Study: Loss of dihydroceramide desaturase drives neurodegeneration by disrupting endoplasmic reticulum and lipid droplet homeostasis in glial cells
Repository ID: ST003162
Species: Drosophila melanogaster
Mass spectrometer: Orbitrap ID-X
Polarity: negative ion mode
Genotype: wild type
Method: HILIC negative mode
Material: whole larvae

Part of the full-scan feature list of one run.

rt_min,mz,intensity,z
14.76,114.056,4.2e4,-
14.76,121.041,2.2e4,-
14.76,92.025,2.1e4,-
14.77,94.981,1.6e5,-
14.77,113.036,2.8e4,-
14.78,103.040,4.2e4,-
14.78,96.960,1.2e4,-
14.79,157.052,1.7e4,-
14.82,112.986,1.8e4,-
14.83,112.052,3.9e4,-
14.84,91.022,1.5e5,-
14.85,123.902,1.5e4,-
14.87,135.045,4.7e4,-
14.87,100.986,2.5e4,-
14.89,83.025,5.8e4,-
14.91,91.022,1.5e5,-
14.92,94.981,1.6e5,-
14.92,89.024,7.2e4,-
14.92,112.052,3.9e4,-
14.92,112.986,1.8e4,-
14.93,128.035,8.4e4,-
14.93,103.040,4.5e4,-
14.94,178.051,8.5e4,-
14.94,135.045,4.8e4,-
14.94,91.030,4.5e4,-
14.94,74.025,3.8e4,-
14.94,121.041,2.3e4,-
14.95,82.030,3.0e4,-
14.95,123.902,1.7e4,-
14.95,105.936,1.2e4,-
15.00,94.981,1.6e5,-
15.01,135.045,4.7e4,-
15.02,103.040,4.4e4,-
15.02,196.939,2.9e4,-
15.02,92.025,2.0e4,-
15.02,124.040,1.6e4,-
15.03,94.981,1.6e5,-
15.06,82.030,2.9e4,-
15.06,90.971,1.6e4,-
15.07,89.024,7.4e4,-
15.07,92.025,2.0e4,1
15.09,94.981,1.7e5,-
15.09,128.035,8.8e4,-
15.09,93.001,4.7e4,-
15.09,91.030,4.6e4,-
15.09,119.025,3.2e4,-
15.09,113.036,2.6e4,-
15.10,135.045,5.0e4,-
15.10,112.052,3.7e4,-
15.10,196.939,2.9e4,-
15.10,116.072,2.0e4,-
15.10,105.936,1.2e4,-
15.11,134.047,1.8e4,-
15.12,89.025,7.3e4,-
15.12,121.041,2.1e4,-
15.14,113.036,2.7e4,-
15.15,121.041,2.1e4,-
15.20,119.025,3.3e4,-
15.20,82.030,2.9e4,-
15.22,135.045,4.9e4,-
15.22,91.030,4.5e4,-
15.24,123.902,1.9e4,-
15.25,94.981,1.6e5,-
15.25,82.030,2.7e4,-
15.25,157.052,1.8e4,-
15.29,91.030,4.9e4,-
15.29,135.045,4.7e4,-
15.29,130.041,1.1e4,-
15.32,91.030,4.4e4,-
15.32,157.052,1.9e4,-
15.33,135.045,4.7e4,-
15.34,91.022,1.4e5,-
15.34,88.040,8.7e4,-
15.36,91.030,4.2e4,-
15.36,113.036,2.6e4,-
15.39,130.087,4.5e4,-
15.40,123.902,1.7e4,-
15.43,196.939,2.8e4,-
15.43,113.036,2.5e4,-
15.46,100.986,2.9e4,-
15.47,94.981,1.6e5,-
15.48,112.986,1.8e4,-
15.49,91.022,1.5e5,-
15.49,128.035,8.8e4,-
15.49,103.040,4.2e4,-
15.49,112.052,3.7e4,-
15.50,130.087,4.7e4,-
15.50,93.001,4.5e4,-
15.51,98.025,4.1e4,-
15.51,112.052,3.9e4,-
15.51,116.072,1.9e4,-
15.52,88.041,8.2e4,-
15.52,196.939,2.6e4,-
15.53,94.993,5.1e4,-
15.53,135.045,4.8e4,-
15.53,92.025,2.0e4,-
15.55,95.025,1.5e4,-
15.57,128.035,8.7e4,-
15.57,100.986,2.5e4,-
15.58,130.087,4.6e4,-
15.58,103.040,4.3e4,-
15.62,156.946,1.7e5,-
15.63,91.030,4.7e4,-
15.65,112.986,1.8e4,-
15.66,91.022,1.5e5,1
15.66,91.030,4.6e4,-
15.66,130.041,1.2e4,1
15.67,94.981,1.6e5,-
15.67,135.045,4.7e4,-
15.67,157.052,1.9e4,-
15.67,134.047,1.8e4,-
15.67,87.009,1.6e4,-
15.68,103.040,4.0e4,-
15.69,112.052,3.4e4,-
15.70,94.981,1.6e5,-
15.70,82.030,3.0e4,-
15.71,130.087,4.4e4,-
15.76,91.022,1.4e5,-
15.76,130.041,1.2e4,1
15.78,88.040,8.3e4,1
15.83,157.052,1.8e4,-
15.85,91.022,1.4e5,-
15.86,112.052,3.5e4,-
15.86,100.986,2.5e4,-
15.87,91.022,1.4e5,-
15.87,91.030,4.3e4,-
15.87,157.052,2.0e4,-
15.87,130.041,1.2e4,-
15.88,92.025,2.1e4,-
15.88,159.031,1.8e4,-
15.89,132.020,1.8e4,-
15.91,94.981,1.8e5,-
15.92,156.946,1.6e5,-
15.92,91.022,1.5e5,-
15.92,123.902,2.3e4,-
15.93,134.048,1.4e4,-
